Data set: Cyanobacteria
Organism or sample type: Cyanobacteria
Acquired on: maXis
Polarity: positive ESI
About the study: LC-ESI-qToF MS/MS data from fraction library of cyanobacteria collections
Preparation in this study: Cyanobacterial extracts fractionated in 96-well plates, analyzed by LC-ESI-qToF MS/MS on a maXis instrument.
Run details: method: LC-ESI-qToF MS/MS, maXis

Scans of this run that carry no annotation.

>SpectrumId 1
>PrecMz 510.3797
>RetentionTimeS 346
158.994[17] | 179.107[17] | 184.076[20] | 221.115[18] | 239.240[18] |
271.132[18] | 311.068[21] | 313.273[100] | 331.282[69] | 332.201[18] |
332.290[27] | 375.054[18] | 399.273[20] | 439.154[19] | 452.137[19] |
468.335[17] | 472.310[21] | 479.755[17] | 482.312[18] | 485.726[17] |
491.073[19] | 507.796[19]

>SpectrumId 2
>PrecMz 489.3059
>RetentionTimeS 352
169.085[51] | 197.136[46] | 217.165[57] | 265.983[52] | 318.873[51] |
321.265[58] | 365.125[53] | 365.285[64] | 395.291[100] | 398.685[48] |
406.198[50] | 408.672[59] | 419.174[64] | 440.853[53] | 443.243[91] |
446.188[49] | 452.209[49] | 479.337[50] | 480.283[57] | 486.271[50] |
486.319[47] | 487.317[64]

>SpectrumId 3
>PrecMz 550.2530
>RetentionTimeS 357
125.101[46] | 126.950[49] | 135.117[55] | 205.155[59] | 246.004[49] |
267.178[51] | 299.089[58] | 303.139[46] | 313.273[100] | 314.277[51] |
331.286[59] | 333.293[73] | 335.174[61] | 385.178[49] | 468.215[51] |
473.082[46] | 482.237[55] | 484.836[66] | 497.223[67] | 512.781[58] |
514.249[57] | 518.651[48]

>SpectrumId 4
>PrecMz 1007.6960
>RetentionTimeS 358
173.137[5] | 270.974[5] | 299.230[7] | 403.139[6] | 412.352[6] |
436.140[6] | 439.078[5] | 457.815[5] | 459.004[5] | 511.327[5] |
515.319[100] | 516.321[38] | 517.319[11] | 550.211[6] | 554.748[6] |
699.057[5] | 777.464[5] | 825.537[5] | 937.384[7] | 938.554[5] |
941.708[5] | 949.074[5]

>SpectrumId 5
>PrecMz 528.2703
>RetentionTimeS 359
121.096[8] | 123.118[7] | 143.083[11] | 176.997[7] | 197.136[7] |
249.145[8] | 261.250[8] | 273.226[7] | 346.193[28] | 347.197[14] |
348.192[23] | 363.120[9] | 374.188[100] | 375.189[19] | 376.189[34] |
377.190[10] | 395.228[7] | 465.303[10] | 508.227[7] | 508.285[7] |
510.360[8] | 525.297[12]

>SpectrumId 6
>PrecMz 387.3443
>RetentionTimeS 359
111.137[65] | 123.130[63] | 128.067[59] | 146.103[53] | 165.037[59] |
169.989[60] | 173.019[55] | 177.169[55] | 212.154[61] | 254.102[60] |
267.159[87] | 278.268[63] | 285.117[100] | 294.281[60] | 307.112[61] |
313.265[59] | 323.164[59] | 353.216[69] | 369.173[61] | 369.318[69] |
385.246[80] | 385.290[89]

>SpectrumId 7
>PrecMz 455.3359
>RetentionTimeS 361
105.070[100] | 111.081[84] | 122.095[68] | 160.985[73] | 175.061[93] |
200.147[95] | 311.054[80] | 341.208[80] | 364.148[68] | 368.955[71] |
373.287[100] | 385.256[73] | 391.235[98] | 404.282[73] | 410.716[75] |
418.345[75] | 436.326[80] | 437.333[75] | 440.311[79] | 452.317[95] |
453.250[71] | 453.784[88]

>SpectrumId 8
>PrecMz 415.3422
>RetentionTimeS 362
134.960[9] | 173.096[12] | 191.107[23] | 193.196[10] | 197.094[11] |
205.128[15] | 219.217[12] | 237.222[23] | 243.172[14] | 255.144[9] |
267.172[18] | 285.184[18] | 303.200[10] | 353.284[12] | 367.301[10] |
379.298[68] | 380.315[19] | 384.253[11] | 387.325[16] | 397.310[100] |
398.313[73] | 413.270[11]

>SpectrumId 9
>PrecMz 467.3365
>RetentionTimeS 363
97.108[85] | 129.069[56] | 227.207[66] | 252.238[56] | 266.236[61] |
279.115[61] | 283.172[65] | 300.298[72] | 321.857[71] | 341.267[56] |
344.675[71] | 371.003[68] | 379.676[63] | 394.244[56] | 395.296[56] |
398.665[60] | 415.319[87] | 439.262[81] | 440.197[76] | 449.231[80] |
451.297[80] | 464.298[100]

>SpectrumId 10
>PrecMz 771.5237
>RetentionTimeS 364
187.112[51] | 203.089[46] | 215.143[48] | 262.923[44] | 297.099[58] |
302.077[44] | 313.278[99] | 323.193[45] | 327.219[46] | 334.199[42] |
343.222[51] | 349.115[62] | 409.275[44] | 422.220[46] | 522.683[48] |
527.109[42] | 529.886[41] | 685.389[44] | 710.260[52] | 738.383[54] |
744.315[47] | 769.291[100]

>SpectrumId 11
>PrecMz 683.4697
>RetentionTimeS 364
176.991[61] | 203.188[60] | 216.131[81] | 271.083[57] | 285.141[60] |
285.215[60] | 313.273[100] | 430.937[57] | 477.909[71] | 522.792[68] |
557.817[57] | 592.795[57] | 601.367[60] | 625.409[74] | 626.240[68] |
647.368[58] | 657.329[57] | 665.378[70] | 667.813[68] | 669.166[57] |
674.824[70] | 679.967[56]

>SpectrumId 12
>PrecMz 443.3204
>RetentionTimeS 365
119.051[32] | 133.092[60] | 159.115[34] | 161.130[40] | 244.119[42] |
250.222[30] | 265.960[41] | 271.220[46] | 284.187[29] | 295.165[29] |
309.200[34] | 361.279[35] | 365.147[32] | 383.169[30] | 423.140[31] |
428.358[33] | 429.314[32] | 440.839[30] | 440.869[48] | 441.257[53] |
441.303[100] | 441.761[39]
